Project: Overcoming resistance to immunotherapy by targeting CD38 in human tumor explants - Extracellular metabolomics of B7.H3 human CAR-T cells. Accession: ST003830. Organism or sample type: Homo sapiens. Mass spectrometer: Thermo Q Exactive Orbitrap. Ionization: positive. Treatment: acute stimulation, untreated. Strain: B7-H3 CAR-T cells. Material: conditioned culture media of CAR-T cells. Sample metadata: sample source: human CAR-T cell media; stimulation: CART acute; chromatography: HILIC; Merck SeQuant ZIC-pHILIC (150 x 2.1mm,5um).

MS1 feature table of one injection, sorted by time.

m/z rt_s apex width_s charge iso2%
247.129 467 5.2e5 22 - -
236.077 467 3.6e5 15 - -
161.092 468 2.9e6 13 - -
236.014 468 1.9e6 39 - -
112.112 468 3.8e5 89 - -
303.082 468 3.8e5 23 - -
171.149 468 3.6e5 67 - -
162.105 469 3.0e6 8 - -
144.982 469 1.6e6 33 - -
162.127 469 4.6e5 10 - -
144.066 470 1.3e6 22 - -
123.055 470 6.2e5 47 - -
173.137 470 3.5e5 14 - -
120.066 471 3.2e6 23 1 -
187.071 471 2.4e6 25 - -
163.110 471 1.3e6 12 - -
291.119 471 7.2e5 16 - -
206.045 471 5.6e5 13 - -
168.138 471 5.5e5 67 - -
138.055 471 4.6e5 26 - -
251.988 471 4.1e5 39 - -
244.093 471 3.4e5 21 - -
153.041 471 3.2e5 25 - -
198.076 472 9.7e5 16 - -
141.066 472 9.3e5 21 - -
259.140 472 7.3e5 16 - -
204.160 472 5.6e5 15 - -
102.091 472 5.3e5 16 - -
257.150 472 3.7e5 32 - -
214.099 472 3.7e5 26 - -
350.162 473 1.2e6 9 - -
89.035 473 1.1e6 12 - -
184.061 473 1.0e6 38 - -
320.073 473 6.0e5 13 - -
257.027 473 5.4e5 13 - -
356.088 473 5.1e5 9 - -
308.113 473 4.7e5 14 - -
260.197 473 3.9e5 10 - -
152.038 473 3.5e5 16 - -
267.049 473 3.3e5 12 - -
726.335 473 3.3e5 9 - -
162.107 475 2.4e6 10 - -
251.075 475 1.3e6 9 - -
229.093 475 1.0e6 14 - -
206.102 475 7.3e5 15 - -
717.823 475 6.8e5 14 2 -
212.067 475 6.5e5 13 - -
312.111 475 4.1e5 18 - -
532.184 475 4.0e5 12 - -
226.180 475 3.4e5 32 - -
202.071 476 1.6e6 18 - -
250.051 476 7.7e5 21 - -
260.124 476 3.8e5 14 - -
218.114 476 3.7e5 21 - -
155.082 477 1.0e6 26 - -
175.100 477 7.7e5 7 - -
244.079 477 7.2e5 16 - -
451.173 477 5.7e5 10 - -
325.089 477 3.2e5 12 - -
215.066 478 7.6e5 25 - -
379.121 478 6.6e5 9 - -
488.179 478 5.0e5 16 - -
281.030 478 4.9e5 16 - -
573.053 478 4.6e5 22 - -
549.199 478 4.6e5 13 - -
191.103 478 4.2e5 17 - -
403.230 478 3.6e5 11 - -
261.145 478 3.2e5 16 - -
550.195 479 1.5e6 13 1 -
175.116 479 9.3e5 13 - -
157.097 479 8.3e5 16 - -
494.080 479 6.9e5 18 - -
234.097 479 5.9e5 26 - -
385.004 479 5.6e5 24 - -
270.145 479 3.8e5 10 - -
429.058 479 3.7e5 15 - -
307.066 479 3.6e5 13 - -
109.029 479 3.2e5 15 - -
204.087 480 3.3e6 17 1 -
112.076 480 3.1e6 16 1 -
406.080 480 1.9e6 13 - -
127.039 480 1.5e6 16 - -
578.155 480 1.2e6 13 - -
129.102 480 1.1e6 17 - -
469.080 480 1.0e6 13 - -
368.136 480 9.6e5 13 - -
277.089 480 8.0e5 11 - -
595.126 480 7.5e5 12 1 -
261.121 480 5.3e5 25 - -
163.060 480 5.2e5 17 - -
574.196 480 4.5e5 14 - -
594.129 480 4.1e5 10 - -
601.134 480 3.9e5 14 - -
333.099 480 3.6e5 15 - -
579.152 482 2.6e6 13 1 -
155.043 482 2.2e6 17 - -
145.050 482 2.1e6 16 - -
70.065 482 1.7e6 21 - -
85.028 482 1.6e6 16 - -
495.076 482 1.4e6 17 1 -
156.102 482 1.2e6 13 - -
392.167 482 8.6e5 14 - -
262.129 482 6.1e5 24 - -
174.040 482 5.2e5 25 - -
166.071 482 5.0e5 24 - -
489.124 482 4.6e5 16 - -
255.098 482 4.2e5 22 - -
683.125 482 4.2e5 13 - -
297.078 482 3.7e5 12 - -
767.200 482 3.3e5 9 - -
264.108 482 3.2e5 24 - -
759.214 482 3.1e5 9 - -
176.105 483 1.1e6 16 - -
195.038 483 8.6e5 12 - -
362.086 483 5.6e5 12 - -
376.102 483 4.1e5 9 - -
192.102 483 3.5e5 22 - -
244.166 483 3.3e5 10 - -
413.084 484 1.3e6 14 - -
216.098 484 6.4e5 14 - -
382.151 484 5.2e5 16 - -
198.097 484 3.6e5 15 - -
306.082 484 3.3e5 21 - -
74.097 485 3.5e6 18 1 -
147.022 485 3.1e6 20 - -
197.090 485 1.5e6 15 - -
243.098 485 1.2e6 14 - -
490.121 485 9.6e5 20 - -
175.114 485 7.6e5 13 - -
172.116 485 6.4e5 45 - -
207.098 485 6.2e5 13 - -
301.151 485 6.1e5 12 - -
294.155 485 5.8e5 43 - -
97.029 485 4.5e5 16 - -
462.153 485 4.3e5 10 - -
348.069 485 4.1e5 13 - -
520.145 485 3.9e5 9 - -
471.187 485 3.7e5 9 - -
449.126 485 3.6e5 10 - -
175.169 485 3.5e5 15 - -
301.075 485 3.5e5 22 - -
287.081 486 2.3e6 10 1 -
332.096 486 2.2e6 13 - -
258.108 486 1.6e6 13 - -
472.184 486 1.6e6 12 1 -
106.086 486 1.4e6 18 - -
185.092 486 1.4e6 36 - -
156.029 486 1.3e6 28 - -
307.026 486 1.0e6 20 - -
194.118 486 7.9e5 70 - -
188.092 486 7.4e5 10 - -
155.045 486 6.0e5 15 - -
84.081 486 5.7e5 15 - -
380.048 486 5.1e5 21 - -
231.117 486 4.4e5 15 - -
115.087 486 4.0e5 20 - -
124.039 486 3.2e5 23 - -
310.113 487 2.1e6 13 1 -
302.071 487 1.4e6 21 - -
246.108 487 1.0e6 16 - -
856.041 487 4.7e5 21 - -
240.108 487 3.7e5 8 - -
392.193 488 2.8e6 10 1 -
241.130 488 2.7e6 16 1 -
349.052 488 2.4e6 10 1 -
329.061 488 1.6e6 9 - -
222.043 488 1.1e6 15 - -
203.139 488 8.2e5 22 - -
284.135 488 5.1e5 14 - -
351.043 488 4.8e5 10 - -
310.065 488 3.8e5 9 - -
248.124 488 3.5e5 24 - -
279.159 488 3.2e5 67 - -
385.129 491 1.1e6 16 1 -
318.129 491 7.7e5 12 - -
166.044 491 7.1e5 14 - -
205.082 491 6.4e5 10 - -
341.084 491 4.8e5 10 - -
260.070 491 4.6e5 8 - -
931.702 491 3.9e5 8 - -
329.029 491 3.3e5 9 - -
167.053 492 8.8e5 8 - -
333.019 492 8.4e5 16 - -
192.087 493 3.6e6 9 1 -
951.045 493 2.3e6 23 - -
261.054 493 4.6e5 7 - -
140.071 493 4.0e5 14 - -
283.140 494 3.5e6 15 1 -
142.074 494 3.1e6 12 - -
130.159 494 2.1e6 58 1 -
310.096 494 2.0e6 10 1 -
261.108 494 1.7e6 13 1 -
231.098 494 1.3e6 79 - -
950.600 494 1.2e6 20 3 -
292.085 494 1.2e6 13 - -
173.092 494 1.2e6 13 - -
198.088 494 1.2e6 14 - -
159.077 494 1.1e6 15 - -
123.041 494 8.2e5 64 - -
244.064 494 7.8e5 13 - -
